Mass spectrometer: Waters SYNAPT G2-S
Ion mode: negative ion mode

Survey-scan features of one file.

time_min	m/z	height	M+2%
0.37	420.842	3.6e2	-
0.43	307.890	2.5e2	-
0.63	400.909	1.2e3	-
0.63	180.913	9.7e2	-
0.71	145.062	1.3e3	-
0.77	124.007	1.8e3	-
0.77	146.046	1.7e3	-
0.77	276.848	1.6e3	-
0.77	238.891	1.3e3	-
0.85	110.025	1.4e3	-
0.85	115.004	1.4e3	-
0.85	141.019	1.4e3	-
0.85	289.068	9.3e2	-
0.85	145.014	5.9e2	-
0.85	116.035	5.1e2	-
0.91	367.027	7.3e2	-
0.91	254.856	4.8e2	-
0.99	363.881	1.8e3	-
0.99	341.899	1.5e3	-
0.99	292.960	7.0e2	-
1.05	354.933	1.8e3	-
1.05	348.925	1.7e3	-
1.05	108.021	1.4e3	-
1.05	442.982	1.4e3	-
1.05	213.002	1.3e3	-
1.05	202.073	1.2e3	-
1.05	329.007	1.2e3	-
1.05	310.102	1.0e3	-
1.05	199.942	9.8e2	-
1.05	280.992	8.5e2	-
1.05	130.051	5.9e2	-
1.05	152.895	4.1e2	-
1.11	442.006	1.9e3	-
1.11	270.110	1.7e3	-
1.11	160.062	1.4e3	-
1.11	284.991	9.6e2	-
1.11	253.083	8.6e2	-
1.11	409.000	5.4e2	-
1.19	394.135	1.2e3	-
1.19	421.007	9.8e2	-
